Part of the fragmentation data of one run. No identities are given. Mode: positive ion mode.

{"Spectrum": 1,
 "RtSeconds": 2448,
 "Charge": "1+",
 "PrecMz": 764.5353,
 "ms2": [[183.9532, 61], [184.8845, 7], [376.3085, 3], [478.3361, 5], [508.2351, 3], [523.5671, 7], [547.4603, 76], [549.6094, 9], [579.6013, 6], [623.5028, 100], [640.5001, 6], [701.5809, 3], [704.7128, 4], [705.4901, 3], [706.5900, 7], [719.5520, 4], [746.5499, 80], [747.5455, 6]]}

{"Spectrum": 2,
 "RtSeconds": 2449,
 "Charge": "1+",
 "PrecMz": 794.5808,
 "ms2": [[100.1114, 100], [184.0717, 34], [313.2707, 2], [337.2705, 2], [338.2742, 3], [523.4677, 32]]}

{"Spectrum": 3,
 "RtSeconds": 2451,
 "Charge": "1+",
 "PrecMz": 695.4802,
 "ms2": [[184.1147, 23], [185.0972, 25], [186.0332, 21], [357.2165, 23], [359.0536, 22], [439.2605, 17], [446.5366, 14], [509.4557, 12], [554.6261, 12], [597.4479, 18], [625.8801, 19], [636.2161, 23], [637.7396, 46], [650.8534, 21], [659.2925, 12], [659.9373, 22], [677.4440, 100], [678.4346, 17]]}

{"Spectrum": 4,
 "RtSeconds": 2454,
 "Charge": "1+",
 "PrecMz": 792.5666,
 "ms2": [[95.0849, 3], [184.0719, 59], [185.0755, 4], [263.2354, 2], [313.2715, 15], [337.2712, 100], [575.4927, 5]]}

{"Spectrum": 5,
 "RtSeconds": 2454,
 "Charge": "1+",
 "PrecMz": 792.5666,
 "ms2": [[183.9526, 3], [313.2149, 6], [337.1914, 100], [337.9896, 2], [575.4716, 6], [651.5168, 2], [711.4736, 25], [729.3901, 13], [747.4430, 4], [774.5770, 3]]}

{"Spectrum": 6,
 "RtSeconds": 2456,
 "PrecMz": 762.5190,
 "ms2": [[183.9897, 100], [185.1047, 11], [186.0691, 5], [352.3062, 3], [399.3065, 4], [426.1534, 2], [449.2496, 2], [450.3069, 4], [475.3719, 4], [476.3675, 8], [506.1921, 3], [577.5103, 11], [621.5615, 18], [626.5499, 3], [638.4822, 3], [639.4640, 2], [726.5909, 3], [744.5402, 26]]}

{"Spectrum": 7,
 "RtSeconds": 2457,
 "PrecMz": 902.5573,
 "ms2": [[184.1093, 29], [286.9644, 32], [337.3394, 37], [469.2924, 19], [544.5873, 29], [625.8434, 45], [646.1917, 22], [648.3971, 22], [661.7821, 36], [690.4506, 34], [717.6473, 24], [747.6323, 25], [761.6619, 52], [816.5510, 40], [842.6256, 39], [844.6495, 33], [884.7496, 100], [885.7106, 49]]}

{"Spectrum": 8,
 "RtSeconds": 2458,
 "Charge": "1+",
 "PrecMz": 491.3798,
 "ms2": [[194.0146, 4], [237.0879, 5], [284.0728, 6], [369.1719, 6], [404.2394, 5], [415.4479, 4], [428.4005, 49], [429.1371, 12], [431.3469, 13], [432.4202, 5], [433.1005, 7], [434.1888, 9], [446.4030, 100], [449.1022, 9], [473.3221, 33], [474.3431, 12], [475.3936, 5], [483.4503, 9]]}

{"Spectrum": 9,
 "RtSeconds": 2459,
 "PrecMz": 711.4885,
 "ms2": [[154.9508, 11], [210.9590, 11], [245.1473, 10], [263.1841, 14], [283.1620, 8], [301.2098, 25], [313.2250, 5], [319.2717, 14], [375.2052, 23], [393.1933, 22], [399.2729, 6], [449.2348, 24], [455.2476, 15], [501.5727, 5], [503.3414, 5], [557.5710, 5], [575.5192, 51], [711.4983, 100]]}

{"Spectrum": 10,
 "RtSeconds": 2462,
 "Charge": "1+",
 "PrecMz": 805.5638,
 "ms2": [[184.0458, 35], [339.2325, 35], [367.3619, 9], [387.3733, 38], [389.3016, 7], [469.3858, 19], [588.5836, 16], [620.6317, 17], [633.6014, 29], [648.5924, 31], [664.5929, 8], [713.5004, 8], [731.5822, 10], [745.4944, 9], [746.5621, 11], [747.5634, 10], [787.0801, 14], [787.7511, 100]]}

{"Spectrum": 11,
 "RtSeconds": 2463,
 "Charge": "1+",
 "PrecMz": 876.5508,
 "ms2": [[184.0225, 19], [339.3296, 15], [577.6100, 24], [593.3901, 21], [599.6110, 39], [603.5450, 21], [689.7599, 28], [690.7048, 20], [691.7202, 50], [693.5371, 18], [789.6818, 25], [791.6023, 53], [816.5752, 23], [817.5422, 27], [818.5505, 97], [844.5070, 14], [858.7090, 100], [859.7937, 15]]}

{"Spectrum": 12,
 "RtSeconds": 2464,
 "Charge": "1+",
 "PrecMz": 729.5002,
 "ms2": [[183.9927, 100], [184.8870, 10], [185.9378, 5], [207.9475, 18], [337.2394, 79], [338.2950, 67], [393.2347, 7], [394.2905, 5], [523.4436, 13], [559.5730, 4], [573.4628, 66], [589.4760, 5], [632.5500, 6], [642.9208, 5], [643.5605, 8], [671.5667, 12], [712.5371, 76], [713.5360, 10]]}

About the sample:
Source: Mus musculus
Study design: Lipidomics of mouse lungs during normal postnatal development, comparing post-natal day 7, day 14 and adult animals. Lipid fractions from a modified Folch extraction were analysed by LC-MS/MS.
Preparation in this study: Modified Folch chloroform-methanol-water extraction; lipid layer in methanol; nanoUPLC HSS T3 column, 90 min gradient; Velos Orbitrap, HCD and CID, positive mode.
This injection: strain: C57BL/6J; method: LC-MS/MS lipidomics, HSS T3 column, Velos Orbitrap, positive mode; material: lung
Project: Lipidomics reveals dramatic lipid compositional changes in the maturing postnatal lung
